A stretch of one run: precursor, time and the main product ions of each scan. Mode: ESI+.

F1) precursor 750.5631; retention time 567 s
88.112;96
197.079;17
301.141;21
413.261;46
449.344;21
478.388;157
562.395;16
577.424;147
577.518;240
577.572;23
577.604;16
649.430;23
649.520;420
649.595;21
649.634;31
649.661;26
715.673;21
750.557;1000

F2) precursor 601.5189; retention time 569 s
119.083;20
123.121;21
149.023;62
150.026;61
151.028;63
219.057;29
279.090;128
281.167;27
366.113;35
366.198;24
366.265;1000
366.322;52
366.357;61
599.590;24
601.520;573

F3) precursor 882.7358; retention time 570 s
88.111;28
184.071;140
366.267;101
601.520;123
603.528;35
625.517;144
625.643;44
788.613;1000
833.584;543
833.668;61
833.818;42

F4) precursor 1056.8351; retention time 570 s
184.073;114
366.264;24
601.523;46
625.523;54
625.621;8
788.486;9
788.617;352
788.773;10
833.503;9
833.587;210
833.737;16
833.780;10
882.541;11
882.727;54
882.785;20
882.837;16
1053.460;9
1056.839;1000

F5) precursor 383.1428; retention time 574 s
149.024;40
157.099;21
279.091;33
279.157;26
301.141;1000
371.210;38
371.273;21
380.229;22
380.278;371
380.325;20
383.149;61

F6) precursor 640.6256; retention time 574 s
301.139;395
380.277;92
383.137;12
383.180;12
383.238;10
383.329;483
623.336;10
638.598;10
640.628;1000

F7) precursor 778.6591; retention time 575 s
239.060;33
255.053;46
271.047;66
383.331;36
491.338;145
507.335;33
579.535;198
601.515;253
637.551;25
640.627;522
664.635;83
699.493;1000
699.598;76
699.667;91
731.595;33
743.614;501
761.632;164
778.653;505

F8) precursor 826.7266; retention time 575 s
255.057;61
271.048;127
289.058;62
313.273;62
491.339;322
507.336;106
579.539;173
601.517;189
640.629;442
664.629;63
699.494;889
699.624;157
743.623;1000
761.636;351
778.586;156
778.661;942
778.761;70
809.707;93

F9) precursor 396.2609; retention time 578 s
88.114;30
101.059;59
118.122;61
121.029;26
122.033;29
149.023;461
150.025;670
151.028;1000
206.087;63
207.091;111
281.167;89

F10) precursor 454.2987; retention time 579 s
101.059;144
149.022;579
150.027;896
151.027;988
159.069;66
206.093;124
207.091;247
217.139;95
281.161;187
281.180;73
301.143;114
379.223;58
396.242;67
396.265;222
396.313;94
396.408;129
413.264;1000
454.302;458

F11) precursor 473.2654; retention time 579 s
59.062;354
149.024;202
150.026;309
151.028;441
205.081;47
206.088;97
207.088;113
221.062;35
281.162;66
301.124;32
396.148;28
396.204;28
396.262;268
413.265;1000
414.266;38
454.301;494
454.367;30
473.267;220

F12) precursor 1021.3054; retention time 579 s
59.063;44
184.073;112
239.093;46
299.061;78
355.070;85
359.034;52
413.270;35
429.086;101
473.256;27
478.391;262
500.368;33
503.105;91
762.595;870
762.745;31
980.275;1000
980.603;71
980.804;40
1021.301;498

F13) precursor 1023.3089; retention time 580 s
59.062;75
184.073;86
299.060;79
355.071;50
413.262;49
429.090;107
478.386;170
478.411;49
503.103;114
745.760;34
762.600;976
963.269;35
980.280;1000
980.576;43
1021.306;931
1021.724;446
1021.791;61
1023.308;529

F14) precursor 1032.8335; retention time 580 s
184.071;97
299.065;9
429.080;10
478.387;40
503.097;12
762.592;172
980.275;244
980.504;9
980.581;9
980.736;9
1021.304;196
1021.727;116
1023.300;247
1023.748;62
1023.859;14
1023.881;10
1023.906;11
1032.838;1000

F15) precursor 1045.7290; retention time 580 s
184.073;58
717.494;20
762.595;76
980.279;113
1021.307;96
1021.731;57
1023.308;121
1023.757;21
1032.836;1000
1045.726;941

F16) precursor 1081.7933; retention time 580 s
717.481;24
762.599;22
980.264;30
1021.300;46
1023.304;44
1032.833;419
1045.728;1000

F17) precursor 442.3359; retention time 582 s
59.051;206
88.114;65
117.091;55
149.022;706
175.132;256
233.173;160
251.191;43
259.189;53
301.137;45
357.156;56
371.226;117
371.319;195
388.204;37
388.242;224
388.285;36
407.263;56
425.309;1000
442.337;991

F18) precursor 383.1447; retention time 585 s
157.101;20
279.093;56
301.140;1000
366.216;20
366.265;636
383.143;61

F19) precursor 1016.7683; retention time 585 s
301.141;1000
365.322;23
366.211;22
366.263;257
383.150;57
383.216;26
383.249;40
383.330;998
385.273;25
671.506;88
695.497;53
1016.776;833

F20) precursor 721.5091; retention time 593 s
579.535;1000
580.534;24
694.532;192

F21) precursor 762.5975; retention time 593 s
184.072;233
451.220;35
579.529;702
580.542;37
694.539;121
721.479;1000
762.598;825

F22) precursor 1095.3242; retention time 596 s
59.063;29
299.061;38
355.071;79
429.086;47
503.107;46
885.670;66
918.757;25
921.745;771
1054.294;1000
1054.797;43
1095.323;661

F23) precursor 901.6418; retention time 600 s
495.439;23
523.473;372
564.800;21
565.805;25
595.472;72
621.484;34
623.502;86
742.015;32
768.708;102
851.706;47
868.742;1000
869.262;82

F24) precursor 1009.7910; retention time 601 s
649.522;85
901.729;152
989.697;54
994.788;362
999.742;1000
999.904;22

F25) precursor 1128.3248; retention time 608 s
239.094;23
295.102;12
299.061;31
355.068;85
359.027;14
369.124;9
429.086;103
503.106;34
575.500;10
577.125;12
825.692;49
920.767;83
925.725;406
926.315;79
1111.293;17
1128.316;1000

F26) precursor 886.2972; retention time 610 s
580.829;41
581.836;439
582.839;43
612.885;20
613.892;232
614.896;22
846.749;36
851.713;152
886.297;1000

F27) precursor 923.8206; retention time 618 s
293.228;29
311.237;60
312.241;33
313.276;37
523.473;154
549.489;543
551.504;281
577.520;779
578.524;1000
622.496;34
623.504;108
624.507;232
649.523;85
650.522;224
652.541;31
822.757;851
906.760;234

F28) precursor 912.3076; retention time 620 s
606.850;21
607.852;192
608.859;205
609.864;128
610.868;93
611.879;118
612.881;87
613.890;31
863.777;156
907.288;472
907.765;55
907.858;11
912.314;1000

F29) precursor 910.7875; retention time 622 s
551.502;90
565.519;37
575.499;186
577.520;44
605.836;97
606.847;861
607.854;1000
608.860;929
609.866;743
610.871;560
611.877;427
612.884;258
613.888;92
810.754;37
848.771;392
853.728;355
908.405;37
910.785;166

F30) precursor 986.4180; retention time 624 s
88.113;114
959.383;842
986.418;1000

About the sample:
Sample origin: Mus musculus
Sample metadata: sex: female; genotype: ABCA1/ABCG1 double knockout, macrophage specific (LysM Cre); time: 1 year old; method: QTOF positive mode; material: retinal tissue
Study: Metabolomics Workbench ST000681 - GNPS - Retinal tissue knockout to study efflux of cholesterol (AGCA1/G1 double KO - TY and LysM cre)
Keywords: Metabolomics Workbench, ST000681, MS analysis
